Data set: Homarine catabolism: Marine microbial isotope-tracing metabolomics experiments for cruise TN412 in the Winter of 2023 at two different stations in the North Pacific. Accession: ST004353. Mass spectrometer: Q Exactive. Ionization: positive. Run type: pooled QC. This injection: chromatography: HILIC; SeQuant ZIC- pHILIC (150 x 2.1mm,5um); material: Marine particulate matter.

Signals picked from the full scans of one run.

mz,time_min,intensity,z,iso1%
340.268,0.97,7.6e4,-,-
248.170,0.97,7.3e4,-,-
645.811,0.97,7.2e4,-,-
116.127,0.97,6.7e4,-,-
342.107,0.97,6.6e4,-,-
885.796,0.97,6.5e4,-,-
363.088,0.97,6.5e4,-,-
129.333,0.99,9.2e4,-,-
718.834,0.99,7.4e4,-,-
111.056,1.03,7.3e4,-,-
381.904,1.05,9.8e4,-,-
402.016,1.05,6.9e4,-,-
112.051,1.05,4.7e4,-,-
488.842,1.05,4.5e4,-,-
779.832,1.06,6.2e4,-,-
102.975,1.06,4.8e4,-,-
258.054,1.06,4.7e4,-,-
112.175,1.06,4.5e4,-,-
107.967,1.09,8.4e4,-,-
339.264,1.11,2.4e5,-,-
864.784,1.11,7.9e4,-,-
178.123,1.11,6.8e4,-,-
82.066,1.11,5.3e4,-,-
256.263,1.12,7.0e4,-,-
398.841,1.12,4.8e4,-,-
384.403,1.12,3.7e4,-,-
334.944,1.14,1.2e5,-,-
665.820,1.14,1.1e5,-,-
144.927,1.14,6.3e4,-,-
128.846,1.14,4.5e4,-,-
251.991,1.15,5.8e4,-,-
106.087,1.15,5.5e4,-,-
332.869,1.17,7.0e4,-,-
112.420,1.17,6.5e4,-,-
400.916,1.17,6.4e4,-,-
873.803,1.17,5.9e4,-,-
230.248,1.17,5.2e4,-,-
519.838,1.18,5.7e4,-,-
97.089,1.18,4.6e4,-,-
319.895,1.20,2.4e5,-,-
81.045,1.20,1.6e5,-,-
127.073,1.20,4.2e4,-,-
213.931,1.21,5.8e4,-,-
885.796,1.24,5.1e4,-,-
573.252,1.26,2.0e5,1,35
129.333,1.26,8.5e4,-,-
596.327,1.26,6.8e4,-,-
111.806,1.26,6.4e4,-,-
143.154,1.26,5.8e4,-,-
404.887,1.26,5.7e4,-,-
550.839,1.28,7.7e4,-,-
67.042,1.28,6.2e4,-,-
286.212,1.28,4.0e4,-,-
293.191,1.29,1.0e5,-,-
485.359,1.29,9.0e4,-,-
226.905,1.29,5.8e4,-,-
571.849,1.29,4.3e4,-,-
436.342,1.29,4.2e4,-,-
235.080,1.29,3.8e4,-,-
484.899,1.31,5.0e4,-,-
634.821,1.32,5.8e4,-,-
415.211,1.35,7.7e4,-,-
487.868,1.35,7.0e4,-,-
112.051,1.35,5.9e4,-,-
433.242,1.37,2.5e5,1,25
460.270,1.37,2.3e5,1,35
128.877,1.37,7.3e4,-,-
416.228,1.37,6.9e4,-,-
519.241,1.37,6.7e4,-,-
397.147,1.37,5.0e4,-,-
97.085,1.37,4.9e4,-,-
95.061,1.38,1.9e5,-,-
370.295,1.38,1.7e5,-,-
325.237,1.38,1.6e5,-,-
129.031,1.38,9.2e4,-,-
112.175,1.38,7.9e4,-,-
147.959,1.38,5.3e4,-,-
153.139,1.38,4.0e4,-,-
149.117,1.38,3.9e4,-,-
348.202,1.40,1.7e5,-,-
384.296,1.40,1.1e5,-,-
362.269,1.40,6.7e4,-,-
864.785,1.40,4.6e4,-,-
831.811,1.40,4.5e4,-,-
392.191,1.41,1.3e5,-,-
307.227,1.41,8.4e4,-,-
409.162,1.41,7.8e4,-,-
315.272,1.41,6.8e4,-,-
364.196,1.41,6.2e4,-,-
213.931,1.41,5.5e4,-,-
408.223,1.41,5.0e4,-,-
212.074,1.41,4.9e4,-,-
82.066,1.41,4.8e4,-,-
67.042,1.41,4.2e4,-,-
316.284,1.41,4.0e4,-,-
251.201,1.43,2.1e5,-,-
372.274,1.43,1.0e5,-,-
326.254,1.43,8.7e4,-,-
371.299,1.43,8.0e4,-,-
354.285,1.43,7.9e4,-,-
